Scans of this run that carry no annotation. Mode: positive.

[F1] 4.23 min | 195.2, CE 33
mz	int
133.0	99
134.0	999
135.0	268

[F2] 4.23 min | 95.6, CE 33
mz	int
67.1	12
95.9	999

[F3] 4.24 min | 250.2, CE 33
mz	int
214.8	392
232.9	999

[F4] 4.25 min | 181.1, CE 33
mz	int
132.0	69
133.0	723
134.0	999
135.0	218
149.0	95
162.1	82
163.0	576
164.0	43

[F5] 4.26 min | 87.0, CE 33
mz	int
68.8	15
86.9	999

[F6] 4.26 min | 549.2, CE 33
mz	int
171.9	78
174.0	244
190.1	632
351.1	122
351.8	999
532.1	126

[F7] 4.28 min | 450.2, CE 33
mz	int
433.3	999

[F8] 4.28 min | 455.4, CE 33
mz	int
239.2	58
293.4	52
311.2	84
323.5	44
327.3	999
328.4	138
367.4	127
385.4	128
386.8	43
410.6	42
411.3	552
412.4	180
436.3	43
437.2	116

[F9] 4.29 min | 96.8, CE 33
mz	int
95.9	999
97.0	849

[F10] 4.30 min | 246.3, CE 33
mz	int
87.8	134
102.1	111
105.9	169
202.1	56
227.2	47
228.2	999
229.1	199

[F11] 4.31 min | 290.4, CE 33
mz	int
228.3	999
229.3	151
272.3	110

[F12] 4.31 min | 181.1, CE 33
mz	int
132.0	63
133.0	723
134.0	999
135.1	210
149.0	87
162.2	75
163.1	509
164.1	41

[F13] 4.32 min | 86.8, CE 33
mz	int
68.9	11
87.0	999

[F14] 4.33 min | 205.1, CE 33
mz	int
145.1	111
147.1	146
148.9	63
163.1	105
169.2	91
170.0	251
186.0	484
187.0	999
187.8	65

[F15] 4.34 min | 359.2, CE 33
mz	int
313.2	999
314.2	40
316.5	68
317.3	205

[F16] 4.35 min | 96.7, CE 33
mz	int
79.0	5
96.9	999

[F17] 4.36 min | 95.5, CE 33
mz	int
68.1	5
95.8	999

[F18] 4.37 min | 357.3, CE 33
mz	int
185.2	417
195.2	772
289.1	141
310.2	383
311.4	387
312.3	999
315.4	129
316.3	332
321.4	154
324.7	178
325.3	114
338.2	183
339.3	542
340.4	293

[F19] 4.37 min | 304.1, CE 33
mz	int
199.1	159
285.4	64
286.9	999

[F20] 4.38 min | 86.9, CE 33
mz	int
68.8	18
86.9	999

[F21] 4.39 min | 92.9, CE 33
mz	int
60.9	327
74.9	14
93.0	999

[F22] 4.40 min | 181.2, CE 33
mz	int
95.1	52
107.0	84
121.0	50
123.0	44
132.2	99
133.0	629
134.0	976
135.0	721
138.9	73
144.9	88
149.0	101
163.0	999
164.1	76

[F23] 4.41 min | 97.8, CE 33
mz	int
69.0	11
97.8	999

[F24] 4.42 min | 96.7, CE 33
mz	int
95.9	999
96.9	656

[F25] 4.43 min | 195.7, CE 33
mz	int
134.0	45
163.0	267
163.9	999
177.1	210
178.1	79

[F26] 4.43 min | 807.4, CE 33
mz	int
522.3	69
613.4	422
645.3	999
684.4	205
775.5	664

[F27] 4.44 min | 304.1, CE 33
mz	int
199.1	171
285.2	89
286.8	999

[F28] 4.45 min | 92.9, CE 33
mz	int
60.9	375
75.1	20
92.9	999

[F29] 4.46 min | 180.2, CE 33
mz	int
132.0	184
133.1	914
134.0	886
135.1	172
148.0	47
151.0	63
161.0	89
162.2	164
163.0	999

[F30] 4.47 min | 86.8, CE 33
mz	int
85.9	866
86.9	999

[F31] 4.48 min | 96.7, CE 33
mz	int
95.8	999
96.9	730

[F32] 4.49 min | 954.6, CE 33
mz	int
627.4	73
639.4	88
669.4	71
760.4	75
792.4	999
793.4	101
831.5	85
922.5	62

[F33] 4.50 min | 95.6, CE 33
mz	int
94.9	631
95.9	999

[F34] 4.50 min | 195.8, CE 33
mz	int
163.1	293
163.9	999
177.1	135
178.0	67
181.7	47

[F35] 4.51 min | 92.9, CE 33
mz	int
60.8	213
75.0	14
92.9	999

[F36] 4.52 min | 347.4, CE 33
mz	int
328.3	52
329.2	187
330.2	999

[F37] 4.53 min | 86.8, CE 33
mz	int
69.0	6
86.9	999

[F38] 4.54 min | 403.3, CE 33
mz	int
190.0	191
208.1	46
216.1	78
234.1	661
235.1	70
313.3	180
339.1	41
356.2	56
357.3	664
358.4	156
359.3	258
384.3	113
385.2	999
386.4	165

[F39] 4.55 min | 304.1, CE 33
mz	int
199.0	156
285.3	48
286.8	999

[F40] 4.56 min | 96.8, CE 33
mz	int
68.8	14
96.9	999

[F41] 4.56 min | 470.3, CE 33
mz	int
453.3	999

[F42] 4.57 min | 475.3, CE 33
mz	int
277.2	131
301.3	222
309.3	195
345.3	103
347.4	280
348.4	145
387.4	153
405.3	257
428.4	188
431.3	543
432.3	310
456.2	206
457.5	999
460.6	93

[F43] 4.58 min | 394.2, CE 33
mz	int
191.1	104
209.2	805
377.2	999

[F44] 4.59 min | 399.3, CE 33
mz	int
185.2	135
260.0	177
309.3	751
311.4	137
317.2	136
325.3	193
339.4	823
352.3	171
355.5	151
363.3	394
366.2	239
379.8	286
381.2	999
382.3	198

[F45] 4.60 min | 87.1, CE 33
mz	int
68.9	19
86.8	999

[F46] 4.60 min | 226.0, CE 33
mz	int
209.1	999

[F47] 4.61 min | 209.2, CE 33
mz	int
132.9	299
133.9	999
135.0	489
136.0	70

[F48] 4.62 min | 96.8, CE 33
mz	int
55.0	19
95.1	43
96.9	999

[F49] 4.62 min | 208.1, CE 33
mz	int
132.9	999
134.0	823
134.9	123

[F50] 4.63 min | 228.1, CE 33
mz	int
210.2	999

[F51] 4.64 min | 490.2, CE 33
mz	int
473.3	999

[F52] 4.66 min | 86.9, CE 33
mz	int
69.0	13
86.9	999

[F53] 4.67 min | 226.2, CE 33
mz	int
207.4	48
209.0	999

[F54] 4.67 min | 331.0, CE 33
mz	int
194.0	50
253.0	49
254.7	52
257.2	328
267.2	58
268.3	62
284.2	66
285.2	115
295.4	146
298.3	168
299.2	79
312.2	404
313.2	999
314.2	709

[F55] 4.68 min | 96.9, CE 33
mz	int
68.8	17
97.0	999

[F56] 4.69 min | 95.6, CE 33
mz	int
66.9	9
95.9	999

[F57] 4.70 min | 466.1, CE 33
mz	int
137.1	143
223.0	60
241.1	144
251.2	43
258.1	150
258.9	752
269.2	84
276.9	91
287.1	41
294.6	199
295.2	999
447.5	43
448.3	76

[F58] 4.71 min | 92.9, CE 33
mz	int
60.9	193
73.9	13
74.9	11
92.9	999

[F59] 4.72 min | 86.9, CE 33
mz	int
58.9	5
68.9	13
87.0	999

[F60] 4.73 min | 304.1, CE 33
mz	int
199.1	169
285.6	73
286.8	999

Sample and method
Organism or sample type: Nicotiana tabacum
Material: leaf
Method: LC-MS positive ion mode, Thermo LTQ
Strain: White Burley
Project: M-CMV infected Nicotiana tabacum
